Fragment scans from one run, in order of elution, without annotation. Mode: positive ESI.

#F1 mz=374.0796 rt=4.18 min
m/e;relative abundance
159.0542;999
160.0444;457
114.0344;346
104.0472;306
215.0456;218
132.0441;154
197.0365;89
169.0420;86
243.0449;81
131.0614;77
200.0388;60
331.9514;60
247.9309;60
213.0538;58
166.9479;55
117.0531;53
161.0377;47
217.0455;47

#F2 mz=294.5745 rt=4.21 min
m/e;relative abundance
217.0481;999
199.0382;960
143.0795;516
181.0274;222
115.0479;162
160.0381;150
190.0187;122
172.0086;102
178.0849;87
114.0373;83
145.0743;82
235.0566;78
207.0618;75
173.0693;73
246.0444;67
189.0551;66
130.0653;65
226.0369;63

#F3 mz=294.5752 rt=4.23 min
m/e;relative abundance
217.0482;999
199.0376;841
143.0806;775
114.0351;200
218.0510;145
208.0293;139
181.0259;135
115.0496;123
160.0397;119
190.0176;102
144.0828;93
118.0658;92
240.0605;86
173.0697;83
172.0014;81
207.0644;75
200.0383;70
162.0438;63

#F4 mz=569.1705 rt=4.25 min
m/e;relative abundance
352.1254;999
165.0620;824
430.1010;759
160.0413;692
143.0795;498
296.0730;212
162.0543;201
217.0479;199
338.0634;183
178.0874;169
358.0762;157
341.1128;149
201.0665;145
199.0403;145
171.0605;133
333.0914;131
323.0982;122
271.0682;120

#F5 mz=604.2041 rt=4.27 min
m/e;relative abundance
526.2261;999
445.1693;330
373.1476;317
328.1248;315
527.2283;297
604.2044;215
223.0671;193
494.2026;185
326.1478;150
165.0638;108
197.0881;103
446.1711;88
245.0874;74
560.2181;61
528.2283;61
240.0937;56
352.1270;55
356.1230;54

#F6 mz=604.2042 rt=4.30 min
m/e;relative abundance
526.2264;999
373.1474;506
445.1678;437
328.1274;426
527.2284;369
494.2053;322
223.0667;314
604.2070;222
299.1395;137
312.0848;121
165.0625;108
446.1700;107
495.2040;94
294.1235;94
301.1497;86
374.1501;83
245.0910;83
197.0838;80

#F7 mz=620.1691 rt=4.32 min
m/e;relative abundance
540.0050;999
477.9900;343
558.0160;294
475.9922;214
455.9876;209
393.9720;155
413.9773;148
415.9722;132
331.9506;99
541.0069;92
351.9592;87
457.9817;54
287.9440;48
395.9682;47
269.9349;46
329.9561;41
289.9431;40
333.9504;40

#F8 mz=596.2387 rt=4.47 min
m/e;relative abundance
106.0627;999
333.0905;866
201.0764;609
259.0712;473
160.0432;395
215.1045;383
306.1478;310
206.0798;228
192.1015;220
172.0938;188
178.0866;178
237.1259;178
158.0783;175
107.0682;167
334.0963;160
320.1576;142
217.0616;137
220.0991;123

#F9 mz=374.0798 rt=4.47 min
m/e;relative abundance
159.0546;999
160.0415;241
104.0479;237
114.0344;208
215.0438;176
132.0410;90
117.0549;71
243.0402;68
197.0351;36
187.0502;36
134.0562;35
126.0330;34
200.0365;30
270.9610;29
131.0514;27
87.0266;25
161.0479;25
149.0192;25

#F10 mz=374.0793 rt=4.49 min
m/e;relative abundance
159.0538;999
160.0415;458
114.0358;361
104.0471;217
215.0446;133
243.0436;63
197.0346;60
132.0445;52
105.0514;43
137.0676;39
169.0448;38
200.0393;38
126.0278;34
226.0631;33
355.9442;32
159.0240;29
149.0021;28
117.0516;27

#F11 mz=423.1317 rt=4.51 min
m/e;relative abundance
160.0422;999
215.0448;342
159.0549;204
114.0379;201
374.0800;190
243.0432;105
104.0480;73
375.0836;68
169.0371;62
254.0547;59
275.0357;57
197.0400;56
190.0189;54
142.0266;52
252.0200;49
164.0549;48
200.0353;43
115.0337;43

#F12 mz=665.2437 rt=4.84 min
m/e;relative abundance
315.0974;999
315.1302;733
188.0672;731
233.0912;607
529.2054;550
443.1443;523
511.1925;440
425.1352;293
528.1998;286
205.0950;286
316.1338;270
333.1078;199
172.0756;189
530.2057;183
215.0775;182
444.1418;181
341.1100;174
187.0853;173

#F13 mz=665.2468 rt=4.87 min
m/e;relative abundance
315.0968;999
315.1354;829
188.0714;525
233.0889;516
205.0955;291
316.1349;263
443.1464;207
232.0829;201
529.2133;201
333.1046;197
511.1993;186
467.2060;170
316.1062;167
528.1960;161
229.0938;150
206.1008;130
269.0888;126
622.0308;124

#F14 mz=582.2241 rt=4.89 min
m/e;relative abundance
299.1385;999
285.1231;373
301.1531;275
241.1323;224
287.1356;212
512.2435;209
297.1225;122
463.2060;97
568.2457;95
464.2149;92
133.0829;69
570.2465;60
404.1959;56
462.2174;49
201.0842;47
286.1303;45
225.1060;43
270.1009;42

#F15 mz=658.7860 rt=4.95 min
m/e;relative abundance
133.0855;999
177.1119;379
221.1388;285
89.0587;240
287.1405;127
102.0656;109
570.3218;96
175.0997;88
437.2326;79
243.1165;79
348.1637;76
131.0723;75
283.1712;69
233.0749;68
481.2594;68
254.1372;66
146.0900;65
113.0526;61

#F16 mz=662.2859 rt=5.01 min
m/e;relative abundance
143.0803;999
160.0412;473
350.1158;440
174.0547;293
394.1012;177
333.0900;153
132.0437;124
315.0984;115
144.0828;107
274.1118;99
304.1064;94
351.1194;92
334.0954;90
315.1340;83
529.2256;79
205.0903;71
425.1201;69
218.0965;67

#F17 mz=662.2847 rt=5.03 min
m/e;relative abundance
143.0792;999
160.0404;918
350.1158;490
333.0876;278
174.0584;265
132.0436;194
218.0889;121
201.0626;112
307.1092;106
274.1198;104
128.0523;104
144.0831;100
348.0999;95
351.1153;94
259.0694;86
315.1313;86
376.0966;77
394.0959;77

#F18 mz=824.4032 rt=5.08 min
m/e;relative abundance
207.1109;999
120.0789;610
235.1045;430
129.1009;196
208.1149;194
136.0735;176
159.0899;164
310.1734;161
110.0696;147
244.0936;111
130.0641;107
364.1656;100
162.0915;86
182.0789;79
187.0705;79
132.0799;76
165.0570;76
141.0633;67

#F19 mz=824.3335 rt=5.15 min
m/e;relative abundance
207.1113;999
120.0796;628
235.1073;427
159.0889;271
129.1011;131
130.0638;125
162.0919;120
310.1755;108
233.1679;102
136.0745;101
208.1138;100
244.0924;96
364.1689;79
227.0657;78
240.1320;78
121.0837;76
536.2670;75
355.1979;74

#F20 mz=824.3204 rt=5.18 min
m/e;relative abundance
207.1111;999
120.0784;461
235.1059;303
208.1130;194
129.1023;180
162.0906;135
136.0756;123
110.0695;115
173.0909;110
227.1007;110
159.0890;105
355.2013;86
201.0862;82
199.1112;74
244.0858;70
130.0659;63
310.1742;57
157.1042;56

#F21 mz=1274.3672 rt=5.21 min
m/e;relative abundance
230.1141;999
358.1732;943
462.2186;486
354.1820;400
575.2988;324
226.1205;291
874.5094;247
761.4054;244
247.1384;236
129.1014;218
119.0827;200
136.0759;175
101.0715;175
762.4112;166
729.2922;140
875.4933;139
576.2995;138
674.3801;134

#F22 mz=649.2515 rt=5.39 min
m/e;relative abundance
299.1367;999
300.1430;229
327.1283;120
326.1293;108
120.0793;64
428.1579;60
301.1391;57
244.0918;46
429.1643;43
315.1253;41
285.1233;38
187.0863;36
129.0988;35
649.2479;35
205.0917;31
132.0781;30
282.1314;29
283.0991;28

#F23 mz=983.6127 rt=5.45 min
m/e;relative abundance
416.2143;999
120.0790;968
136.0730;807
248.1266;585
129.1017;411
288.1539;408
440.2116;359
270.1435;345
398.1974;337
216.0992;305
230.1118;305
201.1221;276
173.1261;270
422.2033;244
417.2148;236
219.1477;236
234.1249;223
223.1078;219

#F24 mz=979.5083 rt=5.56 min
m/e;relative abundance
416.2120;999
120.0790;912
136.0742;729
248.1230;705
216.0983;415
398.2036;303
147.0742;295
440.2158;290
270.1452;279
230.1116;259
169.0955;257
417.2127;239
201.1200;206
173.1269;202
702.3434;172
130.0492;169
585.2580;169
234.1211;166

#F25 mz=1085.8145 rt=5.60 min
m/e;relative abundance
288.1537;999
136.0736;522
120.0786;469
169.0964;278
416.2126;248
440.2138;244
270.1418;194
289.1604;173
201.1218;145
129.0997;125
216.0977;118
283.1437;102
173.0924;101
398.2031;93
230.1126;92
594.2598;90
141.0998;87
191.1019;86

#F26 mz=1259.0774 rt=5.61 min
m/e;relative abundance
416.2138;999
248.1220;265
417.2163;210
440.2134;172
270.1427;144
147.0756;127
136.0742;124
169.0946;102
398.2063;101
120.0798;89
288.1556;82
129.1023;75
544.2712;64
230.1109;61
249.1257;53
418.2195;53
422.2079;53
441.2153;51

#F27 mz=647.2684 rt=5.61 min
m/e;relative abundance
299.1371;999
129.0972;142
313.1520;124
441.1645;121
327.1363;107
647.2600;100
301.1060;97
315.0968;87
645.2530;81
162.0545;78
286.1347;76
365.1472;73
411.1482;70
644.0132;67
328.1275;66
273.1265;65
120.0775;64
190.0921;62

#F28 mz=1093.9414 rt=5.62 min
m/e;relative abundance
288.1541;999
136.0718;833
120.0788;745
129.1008;379
416.2126;364
270.1405;358
169.0970;320
440.2154;312
141.1010;244
248.1239;237
187.1035;223
216.0970;217
229.1196;188
201.1220;165
223.1032;151
276.1288;149
400.2156;149
441.2078;144

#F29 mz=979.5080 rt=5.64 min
m/e;relative abundance
416.2125;999
136.0752;760
120.0786;619
248.1217;525
147.0742;368
398.2025;262
440.2136;235
129.1001;231
216.0971;229
417.2152;225
270.1444;205
173.1293;181
141.1010;178
230.1129;166
121.0833;142
231.0935;138
229.1161;131
169.0980;130

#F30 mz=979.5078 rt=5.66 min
m/e;relative abundance
416.2135;999
248.1230;694
136.0751;605
120.0788;520
216.0952;364
440.2112;316
147.0750;312
129.1002;208
398.2054;204
417.2137;164
230.1151;161
169.0939;156
219.1417;150
201.1177;146
270.1437;141
379.1610;138
231.0948;136
702.3414;134

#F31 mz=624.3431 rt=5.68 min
m/e;relative abundance
622.0286;999
540.0056;156
255.2085;94
477.9882;52
558.0154;48
475.9919;41
393.9679;35
455.9859;32
331.9524;24
541.0082;23
415.9715;21
256.2119;20
413.9763;20

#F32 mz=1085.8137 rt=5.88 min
m/e;relative abundance
288.1554;999
120.0801;566
136.0739;557
440.2119;294
129.1001;283
270.1440;280
169.0959;278
416.2166;228
398.1997;163
216.1017;157
230.1103;145
376.1845;137
262.1204;114
248.1307;112
289.1598;110
311.1420;101
234.1208;98
229.1193;97

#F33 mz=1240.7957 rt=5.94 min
m/e;relative abundance
288.1543;999
416.2133;610
120.0791;457
248.1239;353
136.0724;305
440.2135;202
169.0957;200
398.2014;185
417.2136;180
270.1431;175
289.1594;174
422.1997;167
283.1432;129
191.1028;125
104.1067;111
399.1943;109
379.1553;104
141.1013;91

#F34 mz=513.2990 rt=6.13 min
m/e;relative abundance
457.2316;999
104.1054;285
311.2559;226
146.9821;174
476.3080;84
477.3168;77
105.1111;71
184.0727;57
216.9753;51
413.2079;50
254.9890;42
180.9589;36
447.1752;34
391.1443;34
240.0974;32
311.1832;31
457.4376;29
389.0113;29

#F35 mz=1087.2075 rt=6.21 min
m/e;relative abundance
136.0759;999
120.0796;921
288.1568;739
416.2147;657
248.1235;433
270.1470;388
129.0997;346
440.2138;257
223.1079;218
234.1176;215
230.1129;198
169.0948;191
147.0758;179
417.2168;177
311.1440;171
398.2050;167
121.0816;155
249.1248;145

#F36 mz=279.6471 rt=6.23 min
m/e;relative abundance
184.0719;999
124.9986;421
198.9663;337
190.9607;272
216.9776;240
240.1005;215
104.1065;214
154.9406;169
162.9454;152
172.9520;146
86.0962;142
257.1060;141
181.0292;129
180.9583;126
136.9298;124
98.9834;104
185.0775;91
118.9180;75

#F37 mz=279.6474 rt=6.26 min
m/e;relative abundance
184.0728;999
124.9986;485
240.1022;309
216.9785;277
198.9680;264
104.1064;263
190.9605;255
180.9554;184
162.9447;153
118.9201;147
136.9313;143
172.9563;138
110.9730;130
181.0279;126
185.0761;122
154.9399;116
98.9813;96
112.9886;94

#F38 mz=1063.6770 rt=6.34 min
m/e;relative abundance
520.3416;999
544.3420;950
184.0728;453
545.3457;277
521.3453;258
104.1060;227
1063.6777;220
542.3241;85
502.3308;54
546.3486;47
526.3315;46
522.3484;44
483.2505;39
543.3276;27
185.0762;24

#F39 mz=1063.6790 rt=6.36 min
m/e;relative abundance
520.3425;999
544.3418;877
184.0730;513
542.3235;348
104.1058;313
521.3453;253
545.3452;244
483.2501;146
1063.6775;134
543.3264;115
502.3305;56
526.3311;51
484.2542;48
546.3468;46
522.3470;40
185.0769;33
1061.6589;33
534.3577;23

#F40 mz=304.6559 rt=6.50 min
m/e;relative abundance
184.0702;999
216.9796;348
124.9990;258
104.1056;254
198.9677;170
136.9295;168
180.9541;168
190.9620;146
162.9460;146
130.9988;136
228.9766;134
172.9509;130
112.9897;119
154.9412;90
211.0695;74
166.0613;73
149.0154;72
154.9165;64

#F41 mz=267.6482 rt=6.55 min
m/e;relative abundance
184.0728;999
104.1059;699
216.9788;538
190.9645;440
136.9305;420
154.9406;383
228.9764;352
162.9490;340
180.9570;291
172.9500;284
210.9677;246
130.9988;239
198.9695;227
124.9977;193
112.9882;177
192.9574;169
118.9201;114
166.0659;94

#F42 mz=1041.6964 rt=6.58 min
m/e;relative abundance
496.3429;999
546.3595;994
184.0733;454
547.3639;267
497.3464;235
104.1061;224
1041.6978;172
528.3486;52
478.3305;52
548.3632;48
498.3488;42
185.0775;28
518.3262;24

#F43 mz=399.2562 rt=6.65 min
m/e;relative abundance
337.2039;999
319.1961;249
338.2085;174
163.0152;94
355.2186;91
313.2093;90
295.1954;82
331.2178;80
199.0722;77
184.0754;76
124.9997;71
143.0085;65
98.9840;62
337.1621;53
320.1945;40
335.1875;38
341.1996;38
283.2673;34

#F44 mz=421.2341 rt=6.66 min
m/e;relative abundance
321.1451;999
421.2356;819
221.0560;499
146.9821;288
203.0424;188
322.1494;153
337.2054;112
163.0168;107
419.1816;104
184.0752;91
340.2212;63
322.2111;62
116.0427;61
339.2159;59
419.2686;54
120.9692;52
141.0883;51

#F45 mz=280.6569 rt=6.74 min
m/e;relative abundance
184.0742;999
104.1070;533
216.9798;370
190.9640;354
198.9682;330
124.9998;243
228.9801;234
162.9488;214
112.9914;207
136.9302;181
172.9541;171
154.9429;160
149.0122;153
130.9997;143
180.9573;129
210.9679;97
98.9833;71
192.9573;70

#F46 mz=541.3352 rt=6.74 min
m/e;relative abundance
485.2685;999
104.1063;524
339.2924;239
146.9821;189
504.3475;154
184.0743;150
475.2173;117
486.2743;65
240.1025;57
340.2961;46
339.2222;42
86.0963;35
505.3502;35
216.9788;32
445.2112;29
441.2423;28
334.9640;28
254.9971;28

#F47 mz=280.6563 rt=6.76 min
m/e;relative abundance
184.0725;999
216.9807;504
149.0228;485
104.1074;456
190.9646;448
136.9314;340
154.9390;326
198.9683;259
172.9520;239
112.9926;232
228.9770;191
124.9985;181
180.9583;140
130.9992;116
162.9447;112
86.0956;110
185.0782;106
210.9683;102

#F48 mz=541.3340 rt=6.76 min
m/e;relative abundance
485.2663;999
104.1065;451
339.2916;235
184.0725;177
146.9817;150
504.3418;79
486.2689;78
216.9817;57
475.2157;45
504.2879;38
125.0011;35
86.0961;33
505.3514;33
483.2527;30
95.0863;29
321.2097;27
476.2330;26
478.3426;25

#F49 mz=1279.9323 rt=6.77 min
m/e;relative abundance
184.0732;999
522.3605;408
758.5754;296
759.5798;148
523.3600;103
185.0770;82
104.1050;80
1279.9296;68
760.5787;45
780.5651;37
544.3435;22

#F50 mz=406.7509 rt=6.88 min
m/e;relative abundance
184.0732;999
163.0175;166
181.0255;134
264.2700;126
335.1675;107
86.0972;105
262.2527;97
124.9985;95
186.9987;78
162.9675;76
86.9508;72
333.1591;68
331.1310;67
334.1734;62
185.0836;61
198.9967;60
265.2741;60
98.9799;57

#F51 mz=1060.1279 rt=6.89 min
m/e;relative abundance
1042.1182;999
803.8864;677
602.9160;347
1043.1245;317
821.8984;248
639.7709;217
914.2145;194
184.0727;186
656.8000;178
841.1417;172
584.9099;171
730.8284;167
804.8898;162
542.8945;151
449.0276;145
435.0134;139
652.9778;139
1042.0144;112

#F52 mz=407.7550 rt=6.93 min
m/e;relative abundance
184.0729;999
264.2694;216
335.1660;160
262.2517;122
163.0162;111
189.0035;84
125.0003;82
201.0169;76
86.0948;71
263.2501;69
334.1706;68
131.0018;66
353.1802;66
331.2204;63
203.0167;62
186.0671;62
174.9933;56
166.0633;52

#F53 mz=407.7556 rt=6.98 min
m/e;relative abundance
184.0730;999
163.0141;366
264.2691;224
262.2519;170
124.9986;167
333.1481;167
335.1651;110
185.0738;104
189.0042;101
225.0448;77
203.0197;74
142.9743;72
187.0057;72
334.1785;72
174.9875;68
337.1903;68
336.1679;65
283.2711;63

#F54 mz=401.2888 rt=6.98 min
m/e;relative abundance
337.2066;999
319.1982;336
163.0134;227
184.0739;187
338.2064;179
331.2187;140
320.1976;96
124.9984;88
339.2181;68
313.2101;65
180.9558;54
295.1858;48
355.2228;42
164.0154;42
357.2340;38
137.0602;37
343.1942;36
198.9677;36

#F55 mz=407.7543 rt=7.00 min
m/e;relative abundance
184.0719;999
163.0139;333
264.2673;307
124.9967;222
86.0924;163
176.9852;145
104.1056;110
262.2531;101
169.0107;98
335.1689;97
333.1558;97
170.9930;83
334.1718;80
351.1686;78
154.9980;77
140.9827;74
95.0852;70
175.9950;67

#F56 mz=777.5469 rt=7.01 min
m/e;relative abundance
146.9816;999
597.4879;721
721.4792;594
184.0732;502
575.5068;404
502.3289;273
478.3306;167
598.4921;141
722.4952;129
576.5090;111
597.3974;79
109.1002;67
86.0979;65
239.2357;55
503.3317;52
185.0734;50
479.3355;49
504.3520;46

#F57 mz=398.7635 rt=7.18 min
m/e;relative abundance
337.2049;999
319.1949;287
163.0167;226
184.0725;173
338.2065;160
124.9993;120
313.2050;102
331.2145;101
86.0960;82
320.1965;64
216.9772;52
339.2175;51
355.2184;38
295.1964;36
283.2634;34
360.2246;27
136.9991;26
181.0272;25

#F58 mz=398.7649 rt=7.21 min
m/e;relative abundance
337.2053;999
319.1933;412
338.2097;211
163.0152;168
184.0721;164
331.2171;104
124.9997;96
339.2156;84
313.2060;82
216.9780;71
86.0964;46
320.1994;44
355.2132;40
107.0860;34
281.1464;34
198.9642;29
332.2135;29
262.2552;29

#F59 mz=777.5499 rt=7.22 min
m/e;relative abundance
146.9809;999
597.4898;784
184.0727;563
721.4777;515
575.5029;395
598.4854;208
502.3365;201
722.4852;187
478.3347;186
86.0953;91
576.5110;86
185.0754;75
479.3327;56
465.2360;52
263.2392;45
503.3481;39
177.1081;39
133.0849;36

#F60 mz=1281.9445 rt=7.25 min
m/e;relative abundance
184.0732;999
524.3742;471
758.5745;418
759.5781;182
1281.9460;154
525.3768;126
760.5842;59
185.0763;52
104.1059;44
506.3637;23
526.3806;22

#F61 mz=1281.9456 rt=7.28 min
m/e;relative abundance
184.0734;999
524.3741;409
758.5768;347
759.5784;146
525.3795;114
1281.9473;85
185.0764;57
104.1062;42
760.5880;41
506.3624;23
526.3812;21

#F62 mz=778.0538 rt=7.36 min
m/e;relative abundance
146.9814;999
597.4895;664
184.0728;609
721.4854;566
575.5060;329
598.4952;227
502.3396;171
478.3309;132
576.5088;127
722.4828;123
465.2375;54
503.3398;48
239.2342;48
441.2466;39
86.0918;38
723.5007;37
263.2386;36
479.3347;35

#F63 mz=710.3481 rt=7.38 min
m/e;relative abundance
299.0616;999
300.0660;379
301.0616;276
184.0741;236
281.0525;197
147.0489;187
707.5052;135
133.0846;132
325.0876;130
185.0745;116
177.1135;80
143.1061;76
189.0933;71
708.5083;68
225.0396;63
337.2017;62
145.0652;61
299.0142;54

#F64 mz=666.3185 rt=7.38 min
m/e;relative abundance
299.0616;999
184.0751;215
301.0633;168
300.0643;156
281.0511;134
147.0456;122
663.4681;103
133.0830;99
191.0739;77
302.0605;69
664.4719;44
283.0335;41
326.0612;38
163.0793;37
147.1030;37
129.0869;36
148.0479;36
373.2126;31

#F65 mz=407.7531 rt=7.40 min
m/e;relative abundance
184.0712;999
163.0166;399
124.9990;307
189.0039;211
174.9885;205
264.2743;179
335.1624;157
131.0013;142
334.1642;123
262.2489;121
203.0218;113
154.9981;110
215.0217;89
258.0057;89
185.0739;84
185.0013;80
157.0165;73
225.0388;73

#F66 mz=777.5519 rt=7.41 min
m/e;relative abundance
146.9812;999
597.4889;835
184.0728;804
721.4844;638
575.5064;504
598.4893;209
478.3289;164
722.4809;152
502.3304;146
576.5173;113
503.3301;94
465.2458;93
185.0737;83
263.2365;69
239.2428;57
504.3534;51
479.3331;51
478.2585;49

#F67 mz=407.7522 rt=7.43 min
m/e;relative abundance
184.0730;999
124.9981;414
163.0153;366
189.0063;217
264.2697;179
334.1696;125
262.2561;120
181.0234;104
157.0136;93
102.0897;92
185.0736;82
199.0264;81
184.9849;77
225.0414;77
335.1709;77
187.0022;76
185.0103;74
203.0211;74

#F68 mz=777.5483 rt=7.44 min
m/e;relative abundance
146.9815;999
184.0735;974
597.4894;885
721.4853;560
575.5065;524
598.4921;190
502.3332;164
576.5093;155
478.3282;147
722.4903;123
185.0780;107
465.2408;75
503.3309;74
86.0968;72
133.0839;62
239.2397;56
478.2570;55
502.2606;53

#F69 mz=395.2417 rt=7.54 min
m/e;relative abundance
395.2407;999
184.0743;268
303.1828;164
264.2654;121
285.1772;100
262.2628;78
393.2268;73
124.9977;69
267.1617;64
319.1967;60
236.2364;53
337.2048;53
107.0876;41
162.9801;41
259.2056;39
183.0615;38
185.0171;36
93.0626;34

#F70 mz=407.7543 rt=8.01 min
m/e;relative abundance
184.0729;999
163.0159;192
264.2671;189
124.9976;180
262.2522;145
189.0059;130
174.9918;123
181.0271;102
142.9981;99
171.0022;78
203.0179;67
334.1747;65
131.0009;62
258.0066;62
335.1562;60
157.0118;59
185.0131;53
225.0484;50

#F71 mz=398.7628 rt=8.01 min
m/e;relative abundance
184.0739;999
337.2064;467
319.1925;248
163.0160;199
124.9984;178
338.2200;144
264.2690;120
339.2198;94
331.2276;84
123.0774;77
181.0263;76
216.9767;75
258.0001;65
256.0010;64
251.0873;62
293.0985;62
197.0782;62
198.0397;61

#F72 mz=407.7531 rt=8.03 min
m/e;relative abundance
184.0745;999
264.2707;239
163.0164;209
124.9991;154
86.0961;136
189.0038;110
174.9916;100
185.0075;88
140.9821;72
334.1706;70
199.0271;62
185.0794;61
203.0171;58
167.0003;56
262.2538;56
178.9850;55
130.9989;54
116.9850;51

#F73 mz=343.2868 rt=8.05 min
m/e;relative abundance
184.0727;999
264.2656;428
124.9967;105
265.2770;98
185.0759;92
80.0429;40
104.1044;37
166.0745;37
98.9835;36
109.0861;32

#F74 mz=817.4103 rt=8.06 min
m/e;relative abundance
184.0731;999
185.0759;126
817.4131;125
186.0785;38

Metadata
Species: Homo sapiens
MS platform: maXis
Run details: material: plasma
Study: S aureus infection biomarkers
Accession: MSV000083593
